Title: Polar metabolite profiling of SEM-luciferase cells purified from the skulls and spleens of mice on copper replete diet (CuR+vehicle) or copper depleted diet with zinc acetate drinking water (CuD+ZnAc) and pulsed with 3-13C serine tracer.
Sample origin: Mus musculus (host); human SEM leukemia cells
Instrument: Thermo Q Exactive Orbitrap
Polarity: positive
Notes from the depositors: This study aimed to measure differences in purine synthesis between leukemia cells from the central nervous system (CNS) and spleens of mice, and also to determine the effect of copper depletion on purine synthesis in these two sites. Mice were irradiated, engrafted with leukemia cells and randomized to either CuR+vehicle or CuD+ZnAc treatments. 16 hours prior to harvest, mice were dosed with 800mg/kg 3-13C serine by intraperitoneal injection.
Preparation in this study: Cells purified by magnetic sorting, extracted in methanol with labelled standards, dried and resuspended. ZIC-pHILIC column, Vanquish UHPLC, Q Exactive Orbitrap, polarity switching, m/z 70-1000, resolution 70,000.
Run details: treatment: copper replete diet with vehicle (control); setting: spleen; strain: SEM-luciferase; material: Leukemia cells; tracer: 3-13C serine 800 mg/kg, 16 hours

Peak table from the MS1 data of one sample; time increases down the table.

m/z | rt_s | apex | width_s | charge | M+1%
114.054 | 449 | 1.1e6 | 23 | - | -
181.037 | 449 | 9.8e5 | 24 | - | -
402.111 | 449 | 8.4e5 | 9 | - | -
229.195 | 449 | 6.1e5 | 78 | - | -
717.990 | 450 | 9.5e5 | 11 | - | -
146.165 | 450 | 8.7e5 | 7 | - | -
550.029 | 450 | 8.3e5 | 19 | 1 | 56
660.030 | 450 | 7.5e5 | 10 | - | -
715.993 | 450 | 6.7e5 | 16 | - | -
603.032 | 450 | 6.0e5 | 13 | - | -
79.672 | 450 | 3.5e5 | 8 | - | -
79.672 | 450 | 3.1e5 | 14 | - | -
86.060 | 451 | 1.6e6 | 17 | - | -
98.984 | 451 | 1.4e6 | 7 | - | -
339.032 | 451 | 5.2e5 | 7 | - | -
194.117 | 451 | 5.1e5 | 62 | - | -
177.039 | 451 | 4.1e5 | 17 | - | -
553.024 | 453 | 1.2e6 | 17 | - | -
86.096 | 454 | 1.4e6 | 7 | - | -
79.229 | 454 | 7.2e5 | 19 | - | -
79.450 | 454 | 5.1e5 | 24 | - | -
721.021 | 455 | 1.6e6 | 23 | - | -
288.004 | 455 | 9.4e5 | 9 | - | -
458.097 | 455 | 6.7e5 | 9 | - | -
79.228 | 455 | 6.0e5 | 25 | - | -
79.449 | 455 | 5.6e5 | 13 | - | -
389.037 | 456 | 1.0e6 | 24 | - | -
441.106 | 456 | 6.6e5 | 13 | - | -
72.055 | 456 | 5.4e5 | 9 | - | -
716.029 | 457 | 1.4e6 | 25 | - | -
403.062 | 457 | 9.8e5 | 6 | - | -
554.023 | 457 | 9.4e5 | 24 | - | -
337.077 | 457 | 8.2e5 | 8 | - | -
344.025 | 457 | 7.8e5 | 21 | - | -
361.938 | 457 | 7.1e5 | 8 | - | -
290.124 | 458 | 1.5e6 | 17 | - | -
469.169 | 458 | 1.4e6 | 16 | - | -
316.085 | 458 | 9.3e5 | 9 | - | -
514.131 | 459 | 1.7e6 | 16 | - | -
185.076 | 459 | 1.6e6 | 18 | - | -
450.022 | 459 | 1.3e6 | 30 | - | -
552.026 | 459 | 1.3e6 | 24 | - | -
376.101 | 459 | 1.2e6 | 14 | - | -
395.026 | 459 | 1.2e6 | 25 | - | -
385.134 | 459 | 9.6e5 | 9 | - | -
157.073 | 459 | 8.5e5 | 10 | - | -
522.169 | 462 | 1.3e6 | 7 | - | -
166.026 | 462 | 1.0e6 | 14 | - | -
91.713 | 462 | 9.1e5 | 18 | - | -
132.118 | 462 | 8.9e5 | 13 | - | -
71.072 | 462 | 8.5e5 | 22 | - | -
132.037 | 462 | 7.3e5 | 16 | - | -
140.010 | 462 | 6.6e5 | 7 | - | -
658.032 | 462 | 5.9e5 | 21 | - | -
79.007 | 463 | 5.9e5 | 27 | - | -
79.006 | 463 | 4.9e5 | 29 | - | -
88.075 | 464 | 1.3e6 | 15 | - | -
232.087 | 464 | 9.5e5 | 13 | - | -
84.044 | 464 | 9.0e5 | 14 | - | -
166.062 | 465 | 1.4e6 | 17 | - | -
118.079 | 465 | 1.2e6 | 21 | - | -
111.055 | 465 | 7.3e5 | 27 | - | -
537.161 | 465 | 7.2e5 | 23 | - | -
258.072 | 467 | 1.5e6 | 10 | - | -
258.145 | 467 | 1.3e6 | 15 | - | -
91.713 | 467 | 6.9e5 | 25 | - | -
186.105 | 469 | 1.5e6 | 19 | - | -
405.187 | 469 | 9.3e5 | 11 | - | -
432.118 | 469 | 7.6e5 | 8 | - | -
104.070 | 469 | 5.6e5 | 17 | - | -
444.353 | 470 | 1.0e6 | 10 | - | -
296.055 | 471 | 1.0e6 | 14 | - | -
94.062 | 471 | 1.0e6 | 11 | - | -
392.268 | 471 | 7.9e5 | 10 | - | -
761.557 | 471 | 6.0e5 | 26 | - | -
84.044 | 472 | 1.3e6 | 6 | - | -
667.101 | 473 | 1.6e6 | 13 | 1 | 42
356.055 | 473 | 1.2e6 | 23 | - | -
141.998 | 473 | 1.2e6 | 30 | - | -
104.101 | 473 | 1.2e6 | 13 | - | -
590.155 | 473 | 1.1e6 | 19 | - | -
131.081 | 473 | 1.0e6 | 15 | - | -
91.052 | 473 | 5.7e5 | 11 | - | -
123.988 | 473 | 5.0e5 | 7 | - | -
221.015 | 473 | 4.8e5 | 7 | - | -
251.118 | 474 | 7.2e5 | 11 | - | -
488.329 | 474 | 5.0e5 | 26 | - | -
157.073 | 474 | 4.2e5 | 9 | - | -
146.081 | 474 | 3.8e5 | 17 | - | -
214.089 | 474 | 2.6e5 | 8 | - | -
171.185 | 475 | 7.5e5 | 24 | - | -
316.046 | 475 | 4.5e5 | 13 | - | -
337.078 | 477 | 5.6e5 | 14 | - | -
357.047 | 477 | 5.3e5 | 13 | - | -
666.132 | 478 | 7.3e5 | 15 | - | -
329.132 | 478 | 7.1e5 | 16 | - | -
306.252 | 478 | 4.3e5 | 15 | - | -
83.270 | 478 | 2.2e5 | 5 | - | -
171.137 | 479 | 6.9e5 | 13 | - | -
213.097 | 479 | 4.5e5 | 15 | - | -
171.112 | 479 | 3.0e5 | 8 | - | -
702.097 | 480 | 8.2e5 | 8 | - | -
244.185 | 480 | 6.7e5 | 18 | - | -
148.113 | 480 | 5.3e5 | 16 | - | -
376.109 | 480 | 5.0e5 | 10 | - | -
687.114 | 480 | 5.0e5 | 11 | - | -
620.403 | 480 | 4.9e5 | 14 | - | -
245.174 | 481 | 9.1e5 | 15 | - | -
367.131 | 481 | 8.0e5 | 10 | - | -
97.028 | 481 | 6.5e5 | 8 | - | -
124.086 | 481 | 5.3e5 | 18 | - | -
81.044 | 481 | 4.1e5 | 47 | - | -
97.027 | 481 | 3.0e5 | 5 | - | -
386.007 | 482 | 5.7e5 | 7 | - | -
166.085 | 482 | 4.4e5 | 16 | - | -
627.121 | 482 | 4.2e5 | 7 | - | -
174.039 | 483 | 3.4e5 | 9 | - | -
495.037 | 485 | 1.3e6 | 9 | - | -
104.113 | 486 | 1.7e6 | 8 | - | -
686.065 | 486 | 1.0e6 | 9 | - | -
480.053 | 486 | 6.8e5 | 7 | - | -
205.128 | 486 | 4.1e5 | 6 | - | -
506.039 | 486 | 2.7e5 | 9 | - | -
130.044 | 487 | 1.3e6 | 5 | - | -
170.057 | 487 | 1.3e6 | 17 | - | -
473.056 | 487 | 1.3e6 | 7 | - | -
73.789 | 487 | 1.2e6 | 14 | - | -
169.985 | 487 | 8.5e5 | 9 | - | -
110.027 | 487 | 6.5e5 | 19 | - | -
245.074 | 487 | 5.6e5 | 10 | - | -
633.120 | 487 | 4.7e5 | 5 | - | -
73.901 | 487 | 4.6e5 | 14 | - | -
239.144 | 487 | 4.5e5 | 16 | - | -
437.066 | 487 | 3.9e5 | 6 | - | -
134.044 | 487 | 2.9e5 | 7 | - | -
73.790 | 488 | 1.3e6 | 14 | - | -
848.100 | 488 | 8.4e5 | 11 | - | -
620.047 | 488 | 7.2e5 | 7 | - | -
132.101 | 488 | 5.7e5 | 27 | - | -
73.900 | 488 | 3.9e5 | 13 | - | -
820.117 | 488 | 3.7e5 | 7 | - | -
590.079 | 489 | 9.8e5 | 7 | - | -
958.134 | 489 | 9.1e5 | 7 | - | -
525.010 | 489 | 8.3e5 | 14 | - | -
332.548 | 489 | 7.8e5 | 16 | - | -
272.083 | 489 | 6.8e5 | 9 | - | -
772.117 | 490 | 1.4e6 | 7 | - | -
147.086 | 490 | 1.3e6 | 16 | - | -
397.084 | 490 | 7.3e5 | 11 | - | -
149.082 | 490 | 7.0e5 | 25 | - | -
148.082 | 492 | 1.3e6 | 22 | - | -
768.090 | 492 | 1.1e6 | 8 | 1 | 43
824.063 | 492 | 1.1e6 | 13 | - | -
697.068 | 492 | 7.4e5 | 7 | - | -
771.581 | 492 | 6.2e5 | 8 | - | -
91.713 | 492 | 5.1e5 | 21 | - | -
630.047 | 492 | 4.1e5 | 6 | - | -
802.081 | 493 | 1.3e6 | 13 | - | -
656.056 | 493 | 5.7e5 | 6 | - | -
637.037 | 493 | 4.9e5 | 9 | - | -
542.034 | 493 | 4.7e5 | 7 | - | -
819.108 | 493 | 4.1e5 | 11 | - | -
832.590 | 494 | 1.4e6 | 9 | 1 | 49
147.028 | 494 | 1.3e6 | 21 | - | -
192.050 | 494 | 5.9e5 | 37 | - | -
804.079 | 494 | 4.5e5 | 6 | - | -
80.964 | 494 | 4.4e5 | 16 | - | -
419.293 | 494 | 3.7e5 | 15 | - | -
688.555 | 495 | 9.2e5 | 6 | - | -
112.039 | 495 | 8.2e5 | 53 | - | -
130.009 | 495 | 7.0e5 | 19 | - | -
126.031 | 495 | 6.4e5 | 11 | - | -
560.045 | 495 | 4.3e5 | 17 | - | -
102.074 | 495 | 4.1e5 | 13 | - | -
83.453 | 495 | 2.4e5 | 7 | - | -
131.047 | 496 | 1.6e6 | 21 | - | -
393.058 | 496 | 8.0e5 | 14 | - | -
519.062 | 496 | 6.2e5 | 8 | - | -
585.077 | 496 | 3.5e5 | 9 | - | -
127.018 | 497 | 1.6e6 | 19 | - | -
449.025 | 497 | 1.3e6 | 24 | - | -
126.059 | 497 | 9.5e5 | 16 | - | -
427.043 | 497 | 7.0e5 | 11 | - | -
129.065 | 497 | 6.5e5 | 29 | - | -
125.984 | 497 | 5.4e5 | 11 | - | -
169.044 | 497 | 3.9e5 | 9 | - | -
149.999 | 497 | 3.4e5 | 19 | - | -
487.063 | 498 | 7.2e5 | 5 | - | -
538.987 | 498 | 6.7e5 | 16 | - | -
351.040 | 498 | 6.5e5 | 27 | - | -
172.133 | 498 | 4.7e5 | 21 | - | -
788.584 | 498 | 4.6e5 | 18 | - | -
229.114 | 498 | 4.0e5 | 9 | - | -
126.030 | 500 | 5.7e5 | 8 | - | -
147.029 | 501 | 1.1e6 | 14 | - | -
147.090 | 501 | 9.7e5 | 11 | - | -
147.063 | 501 | 8.7e5 | 8 | - | -
104.114 | 501 | 7.8e5 | 11 | - | -
584.084 | 501 | 6.5e5 | 17 | - | -
171.137 | 501 | 6.4e5 | 10 | - | -
130.039 | 501 | 5.4e5 | 13 | - | -
163.977 | 501 | 4.9e5 | 22 | - | -
173.091 | 501 | 3.7e5 | 15 | - | -
723.115 | 501 | 3.5e5 | 8 | - | -
129.018 | 502 | 9.0e5 | 9 | - | -
190.118 | 502 | 7.7e5 | 22 | - | -
301.102 | 502 | 3.2e5 | 8 | - | -
459.078 | 503 | 4.7e5 | 13 | - | -
362.060 | 503 | 4.1e5 | 8 | - | -
118.079 | 503 | 2.7e5 | 15 | - | -
104.112 | 504 | 1.1e6 | 19 | - | -
360.133 | 504 | 5.7e5 | 17 | - | -
235.629 | 504 | 5.3e5 | 15 | - | -
394.057 | 504 | 4.1e5 | 18 | - | -
204.085 | 504 | 3.3e5 | 9 | - | -
362.044 | 504 | 3.1e5 | 13 | - | -
217.079 | 505 | 1.4e6 | 14 | - | -
146.980 | 505 | 8.5e5 | 23 | - | -
129.020 | 505 | 7.5e5 | 14 | - | -
344.050 | 505 | 6.9e5 | 14 | - | -
360.044 | 505 | 6.2e5 | 19 | - | -
649.431 | 505 | 5.6e5 | 19 | - | -
189.030 | 505 | 3.3e5 | 8 | - | -
333.093 | 506 | 1.0e6 | 17 | - | -
95.012 | 506 | 7.4e5 | 24 | - | -
147.125 | 506 | 5.7e5 | 11 | - | -
113.023 | 506 | 4.1e5 | 15 | - | -
90.091 | 506 | 3.7e5 | 11 | - | -
182.164 | 506 | 2.6e5 | 9 | - | -
378.064 | 508 | 9.9e5 | 15 | - | -
158.153 | 508 | 8.6e5 | 16 | - | -
74.023 | 508 | 8.4e5 | 10 | - | -
190.070 | 508 | 7.7e5 | 14 | - | -
253.098 | 508 | 6.4e5 | 22 | - | -
296.120 | 508 | 6.2e5 | 21 | - | -
316.046 | 508 | 5.7e5 | 23 | - | -
199.021 | 508 | 5.1e5 | 6 | - | -
244.185 | 508 | 4.9e5 | 17 | - | -
276.062 | 508 | 4.6e5 | 13 | - | -
249.102 | 508 | 2.9e5 | 16 | - | -
83.270 | 508 | 2.2e5 | 16 | - | -
666.098 | 509 | 1.2e6 | 9 | - | -
323.131 | 509 | 1.0e6 | 15 | - | -
270.046 | 509 | 9.3e5 | 53 | - | -
224.056 | 509 | 5.5e5 | 13 | - | -
191.066 | 509 | 5.4e5 | 27 | - | -
263.080 | 509 | 4.8e5 | 7 | - | -
576.377 | 509 | 4.8e5 | 18 | - | -
361.156 | 509 | 4.5e5 | 14 | - | -
383.020 | 509 | 3.9e5 | 9 | - | -
522.019 | 509 | 3.8e5 | 7 | - | -
352.305 | 509 | 3.7e5 | 14 | - | -
233.072 | 509 | 3.3e5 | 13 | - | -
144.065 | 509 | 3.3e5 | 11 | - | -
114.054 | 509 | 3.2e5 | 18 | - | -
101.016 | 509 | 2.8e5 | 6 | - | -
119.089 | 509 | 2.7e5 | 11 | - | -
393.083 | 510 | 1.1e6 | 13 | - | -
471.006 | 510 | 6.6e5 | 9 | - | -
157.060 | 510 | 6.5e5 | 9 | - | -
412.091 | 510 | 6.3e5 | 9 | - | -
342.087 | 510 | 6.1e5 | 11 | - | -
284.070 | 510 | 5.5e5 | 11 | - | -
204.132 | 510 | 5.2e5 | 11 | - | -
761.556 | 510 | 5.0e5 | 16 | - | -
112.050 | 510 | 3.9e5 | 9 | - | -
206.064 | 510 | 3.5e5 | 9 | - | -
416.045 | 510 | 2.9e5 | 10 | - | -
444.306 | 510 | 2.6e5 | 11 | - | -
87.044 | 510 | 2.6e5 | 8 | - | -
104.070 | 511 | 1.3e6 | 15 | - | -
348.073 | 511 | 9.8e5 | 8 | - | -
375.022 | 511 | 6.3e5 | 11 | - | -
630.050 | 511 | 4.6e5 | 16 | - | -
198.075 | 511 | 4.5e5 | 8 | - | -
258.068 | 511 | 3.8e5 | 14 | - | -
250.086 | 511 | 3.5e5 | 8 | - | -
86.060 | 511 | 3.5e5 | 14 | - | -
155.042 | 512 | 1.0e6 | 9 | - | -
110.071 | 512 | 9.9e5 | 26 | - | -
85.028 | 512 | 6.4e5 | 9 | - | -
458.136 | 512 | 3.8e5 | 5 | - | -
306.252 | 512 | 3.7e5 | 21 | - | -
114.091 | 512 | 3.1e5 | 14 | - | -
137.045 | 512 | 2.9e5 | 8 | - | -
523.071 | 513 | 1.1e6 | 6 | - | -
168.043 | 513 | 8.9e5 | 18 | - | -
228.087 | 513 | 8.0e5 | 55 | - | -
166.085 | 513 | 3.5e5 | 15 | - | -
473.132 | 514 | 1.5e6 | 7 | - | -
224.073 | 514 | 9.5e5 | 17 | - | -
665.131 | 514 | 6.9e5 | 16 | - | -
158.165 | 514 | 4.3e5 | 5 | - | -
721.474 | 514 | 3.5e5 | 6 | - | -
486.116 | 516 | 6.7e5 | 6 | - | -
493.045 | 516 | 4.6e5 | 5 | - | -
371.023 | 516 | 4.5e5 | 13 | - | -
420.309 | 516 | 3.6e5 | 13 | - | -
680.447 | 516 | 3.0e5 | 10 | - | -
85.028 | 517 | 1.3e6 | 15 | - | -
508.078 | 517 | 8.6e5 | 13 | - | -
507.045 | 517 | 6.8e5 | 8 | - | -
169.985 | 517 | 5.7e5 | 7 | - | -
351.017 | 517 | 5.7e5 | 8 | - | -
462.038 | 517 | 5.6e5 | 7 | - | -
333.163 | 517 | 4.3e5 | 6 | - | -
331.056 | 518 | 1.4e6 | 14 | - | -
587.101 | 518 | 1.3e6 | 10 | 1 | 38
130.056 | 518 | 1.1e6 | 9 | - | -
88.112 | 518 | 7.2e5 | 22 | - | -
295.102 | 518 | 6.4e5 | 14 | - | -
80.049 | 518 | 5.2e5 | 11 | - | -
130.043 | 519 | 9.3e5 | 16 | - | -
130.010 | 519 | 7.1e5 | 18 | - | -
266.116 | 519 | 7.1e5 | 11 | - | -
456.033 | 519 | 6.8e5 | 9 | - | -
337.035 | 520 | 1.6e6 | 13 | - | -
98.984 | 520 | 9.9e5 | 5 | - | -
140.126 | 520 | 8.4e5 | 72 | - | -
309.076 | 520 | 5.7e5 | 10 | - | -
623.113 | 521 | 1.4e6 | 10 | 1 | 54
538.100 | 521 | 1.4e6 | 13 | - | -
484.073 | 521 | 9.6e5 | 9 | - | -
172.060 | 521 | 9.6e5 | 15 | - | -
222.026 | 521 | 8.7e5 | 15 | - | -
156.041 | 521 | 8.7e5 | 19 | - | -
353.092 | 521 | 6.8e5 | 11 | - | -
425.021 | 521 | 6.8e5 | 24 | - | -
810.569 | 521 | 6.7e5 | 24 | - | -
629.093 | 522 | 1.3e6 | 8 | - | -
331.031 | 522 | 1.2e6 | 14 | - | -
514.077 | 522 | 1.1e6 | 9 | - | -
830.180 | 522 | 9.6e5 | 6 | - | -
520.082 | 522 | 8.7e5 | 13 | - | -
609.139 | 522 | 6.5e5 | 10 | - | -
91.713 | 522 | 6.4e5 | 30 | - | -
244.160 | 522 | 6.3e5 | 19 | - | -
331.040 | 522 | 6.3e5 | 9 | - | -
109.076 | 522 | 6.1e5 | 38 | - | -
148.082 | 522 | 5.8e5 | 16 | - | -
552.070 | 522 | 5.6e5 | 6 | - | -
812.162 | 522 | 5.2e5 | 9 | - | -
192.024 | 522 | 5.0e5 | 17 | - | -
681.166 | 524 | 1.5e6 | 8 | 1 | 39
81.044 | 524 | 6.2e5 | 13 | - | -
110.057 | 524 | 5.0e5 | 11 | - | -
242.122 | 525 | 1.6e6 | 14 | - | -
86.096 | 525 | 8.9e5 | 19 | - | -
166.026 | 525 | 7.8e5 | 13 | - | -
713.156 | 526 | 1.4e6 | 10 | 1 | 42
531.091 | 526 | 1.3e6 | 10 | - | -
389.101 | 526 | 1.2e6 | 14 | - | -
453.075 | 526 | 7.9e5 | 10 | - | -
532.088 | 526 | 7.8e5 | 8 | - | -
339.092 | 526 | 5.0e5 | 10 | - | -
220.078 | 527 | 3.8e5 | 10 | - | -
646.140 | 527 | 3.8e5 | 6 | - | -
441.151 | 528 | 6.4e5 | 14 | - | -
70.065 | 529 | 8.5e5 | 6 | - | -
819.098 | 529 | 7.8e5 | 15 | - | -
488.329 | 529 | 4.5e5 | 9 | - | -
89.107 | 529 | 2.3e5 | 24 | - | -
742.073 | 530 | 8.9e5 | 11 | - | -
935.153 | 530 | 6.4e5 | 5 | - | -
711.086 | 530 | 6.4e5 | 13 | - | -
184.046 | 530 | 6.2e5 | 13 | - | -
157.079 | 530 | 4.6e5 | 14 | - | -
213.096 | 530 | 4.5e5 | 9 | - | -
337.003 | 530 | 4.1e5 | 6 | - | -
391.139 | 532 | 1.1e6 | 9 | - | -
412.091 | 532 | 1.0e6 | 11 | - | -
218.064 | 532 | 1.0e6 | 16 | - | -
871.171 | 532 | 5.7e5 | 9 | - | -
490.133 | 532 | 5.0e5 | 9 | - | -
157.060 | 533 | 1.2e6 | 10 | - | -
176.109 | 533 | 8.9e5 | 14 | - | -
903.163 | 533 | 8.6e5 | 9 | - | -
139.055 | 533 | 8.1e5 | 14 | - | -
259.051 | 533 | 6.0e5 | 9 | - | -
845.109 | 533 | 5.0e5 | 8 | - | -
508.149 | 533 | 4.6e5 | 10 | - | -
359.152 | 533 | 4.3e5 | 14 | - | -
402.121 | 533 | 2.9e5 | 7 | - | -
100.112 | 534 | 1.7e6 | 62 | - | -
70.065 | 534 | 1.5e6 | 5 | - | -
160.073 | 534 | 1.1e6 | 13 | - | -
345.089 | 534 | 1.1e6 | 14 | - | -
180.086 | 534 | 8.4e5 | 33 | - | -
632.046 | 534 | 7.4e5 | 9 | - | -
158.092 | 534 | 7.3e5 | 15 | - | -
449.090 | 534 | 7.1e5 | 14 | - | -
159.082 | 534 | 6.5e5 | 9 | - | -
272.164 | 534 | 6.3e5 | 43 | - | -
130.097 | 534 | 6.1e5 | 9 | - | -
680.446 | 534 | 6.0e5 | 14 | - | -
410.352 | 534 | 5.2e5 | 53 | - | -
98.060 | 534 | 4.1e5 | 15 | - | -
141.065 | 535 | 1.2e6 | 14 | - | -
234.151 | 535 | 6.2e5 | 14 | - | -
351.182 | 535 | 5.7e5 | 10 | - | -
